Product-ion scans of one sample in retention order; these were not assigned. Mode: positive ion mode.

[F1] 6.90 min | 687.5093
large, 50-100%: 255.231
medium, 15-50%: 256.234, 687.509
small, 0-15%: 89.059, 133.085, 177.111, 669.479, 670.482

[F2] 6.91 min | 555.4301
large, 50-100%: 255.231
medium, 15-50%: 256.235, 537.400
small, 0-15%: 89.060, 133.084, 257.238, 538.403, 555.430

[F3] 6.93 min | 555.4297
large, 50-100%: 255.231
medium, 15-50%: 256.234, 537.400
small, 0-15%: 89.059, 133.085, 538.404, 555.430

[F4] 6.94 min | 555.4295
large, 50-100%: 255.231
medium, 15-50%: 256.234, 537.401
small, 0-15%: 89.059, 133.084, 538.406, 555.428

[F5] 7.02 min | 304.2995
large, 50-100%: 304.301
small, 0-15%: 80.051, 109.102, 123.112, 180.098, 216.096, 267.159, 302.288, 302.317

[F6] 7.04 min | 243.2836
large, 50-100%: 243.287
small, 0-15%: 113.129, 135.116, 160.063, 167.208, 169.899, 218.200, 241.044

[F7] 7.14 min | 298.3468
large, 50-100%: 298.347
small, 0-15%: 87.044, 105.028, 159.112, 185.217, 186.226, 251.164, 256.264, 281.240

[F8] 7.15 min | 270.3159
large, 50-100%: 270.316
small, 0-15%: 99.117, 213.162, 218.768, 228.113

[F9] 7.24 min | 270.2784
large, 50-100%: 270.280
small, 0-15%: 97.099, 111.111, 151.148, 153.093, 159.160, 228.881, 229.224

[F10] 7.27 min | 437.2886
large, 50-100%: 98.984, 437.288
small, 0-15%: 98.961, 124.076, 138.986, 151.148, 184.994, 227.201, 259.239, 267.165, 269.245, 270.251, 295.146, 295.868, 300.127, 323.165, 366.748, 377.258, 419.217, 423.344, 434.843, 435.346

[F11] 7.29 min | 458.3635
large, 50-100%: 165.090, 307.267
medium, 15-50%: 81.068, 107.046, 120.074, 123.079, 133.102, 152.999, 176.111, 177.092, 203.105, 247.202, 263.236, 283.257, 308.269, 327.228, 336.182, 386.329, 389.248, 413.344, 447.756, 456.355

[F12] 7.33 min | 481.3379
large, 50-100%: 283.262
medium, 15-50%: 89.058, 133.085, 177.110, 284.265, 479.333
small, 0-15%: 102.067, 124.079, 131.065, 134.084, 155.099, 179.116, 199.121, 221.144, 239.244, 242.082, 283.167, 309.193, 329.311, 353.203, 462.440, 479.399

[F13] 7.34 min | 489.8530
large, 50-100%: 283.264
medium, 15-50%: 89.060
small, 0-15%: 81.068, 85.099, 87.041, 93.068, 109.099, 133.084, 135.118, 166.090, 171.137, 188.103, 210.113, 239.238, 255.228, 284.261, 285.270, 297.244, 355.260, 357.271, 465.276, 488.277

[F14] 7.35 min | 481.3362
large, 50-100%: 283.262
medium, 15-50%: 89.058, 133.085, 284.264
small, 0-15%: 80.052, 87.043, 90.060, 95.083, 124.079, 177.110, 199.120, 221.135, 239.232, 479.338

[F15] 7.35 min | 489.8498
large, 50-100%: 283.263
medium, 15-50%: 284.268
small, 0-15%: 81.069, 89.060, 95.083, 103.037, 109.101, 133.084, 171.136, 177.111, 232.131, 239.233, 265.165, 362.222, 377.217, 411.262, 441.271, 487.326, 488.297

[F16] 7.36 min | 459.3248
large, 50-100%: 283.262
medium, 15-50%: 89.059, 133.084, 284.265, 457.349
small, 0-15%: 81.070, 85.100, 95.086, 102.067, 109.100, 155.100, 176.099, 177.111, 199.126, 221.144, 221.234, 239.234, 310.305

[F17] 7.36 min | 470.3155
large, 50-100%: 283.263
medium, 15-50%: 284.266
small, 0-15%: 81.072, 83.085, 85.100, 89.059, 95.086, 123.119, 125.130, 133.086, 163.155, 177.114, 188.103, 201.161, 210.111, 221.136, 239.237, 334.188, 377.206, 399.268, 456.360, 470.312

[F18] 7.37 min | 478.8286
large, 50-100%: 283.262
medium, 15-50%: 133.085, 284.266
small, 0-15%: 87.042, 89.059, 95.084, 131.070, 177.113, 178.116, 199.126, 221.137, 239.239, 254.145, 285.275, 470.824

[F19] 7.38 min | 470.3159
large, 50-100%: 283.261
medium, 15-50%: 284.269
small, 0-15%: 86.095, 89.056, 92.066, 95.082, 125.133, 126.094, 133.082, 166.088, 177.113, 219.113, 221.137, 239.236, 250.167, 322.312, 329.227, 399.276, 467.313, 468.299, 468.347, 470.314

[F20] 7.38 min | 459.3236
large, 50-100%: 283.263
medium, 15-50%: 89.059, 133.084, 284.266, 457.348
small, 0-15%: 85.102, 87.043, 95.084, 113.057, 124.081, 161.117, 177.111, 221.136, 222.153, 239.232, 310.310, 340.216

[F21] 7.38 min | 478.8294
large, 50-100%: 283.262
medium, 15-50%: 89.058, 133.084, 284.267
small, 0-15%: 95.083, 97.099, 109.099, 123.113, 145.095, 166.090, 177.111, 199.167, 221.134, 232.130, 240.238, 254.143, 255.231, 265.165, 285.271, 469.485, 470.322, 476.429

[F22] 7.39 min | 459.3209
large, 50-100%: 283.261
medium, 15-50%: 89.059, 133.084, 177.110, 284.268, 457.350
small, 0-15%: 107.070, 137.134, 175.095, 179.117, 221.136, 221.227, 239.236, 353.215, 371.235

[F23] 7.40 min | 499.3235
large, 50-100%: 499.324
medium, 15-50%: 283.261
small, 0-15%: 83.085, 89.061, 133.083, 199.168, 239.241, 240.193, 256.233, 284.264, 285.211, 320.184, 343.691, 381.309, 441.316, 442.330, 464.311, 481.834, 492.326, 496.310, 496.807, 497.330

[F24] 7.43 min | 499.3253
large, 50-100%: 499.322
small, 0-15%: 123.119, 124.120, 129.070, 133.085, 135.120, 166.089, 175.099, 177.116, 232.128, 239.237, 261.255, 265.167, 271.194, 283.261, 301.294, 309.276, 381.298, 440.766, 458.371, 496.812, 497.338

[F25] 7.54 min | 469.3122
large, 50-100%: 469.311
small, 0-15%: 95.085, 137.129, 144.073, 157.083, 163.145, 205.146, 219.213, 229.211, 243.149, 283.261, 285.268, 287.271, 297.249, 309.279, 337.328, 349.324, 351.251, 364.124, 397.346, 466.418, 466.538

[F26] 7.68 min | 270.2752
large, 50-100%: 270.278
small, 0-15%: 83.083, 85.099, 149.086, 172.090, 209.183, 226.092, 227.229, 254.060, 268.245

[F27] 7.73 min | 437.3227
large, 50-100%: 437.324
medium, 15-50%: 98.982
small, 0-15%: 97.094, 99.987, 100.986, 133.085, 153.055, 177.153, 209.129, 226.259, 237.030, 240.268, 245.068, 264.259, 271.711, 297.277, 323.912, 362.144, 417.254, 435.300, 435.354, 435.398

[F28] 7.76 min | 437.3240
large, 50-100%: 437.323
medium, 15-50%: 98.983
small, 0-15%: 79.053, 97.100, 100.988, 103.037, 109.097, 110.952, 116.995, 157.120, 198.044, 263.147, 268.173, 283.097, 316.729, 322.320, 358.297, 376.399, 401.186, 435.203, 435.284, 435.358

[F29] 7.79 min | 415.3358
large, 50-100%: 309.279
medium, 15-50%: 151.071
small, 0-15%: 124.998, 137.105, 150.055, 152.083, 153.126, 157.108, 165.087, 185.026, 185.133, 187.121, 191.104, 206.127, 233.222, 284.304, 310.280, 368.315, 398.312, 412.299, 413.233, 413.337

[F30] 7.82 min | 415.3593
large, 50-100%: 151.074
medium, 15-50%: 191.105, 309.276
small, 0-15%: 81.071, 104.051, 109.101, 149.083, 152.080, 159.081, 161.116, 163.113, 174.094, 175.076, 176.109, 205.120, 219.135, 233.148, 310.280, 366.196, 376.269, 383.204, 413.331

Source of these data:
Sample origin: Homo sapiens
Acquired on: maXis impact HD
Extract: 90% ethanol-water
Method: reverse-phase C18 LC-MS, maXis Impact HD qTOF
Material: stool (fecal swab)
Dataset: American Gut Phase 1 - Metabolomics
MassIVE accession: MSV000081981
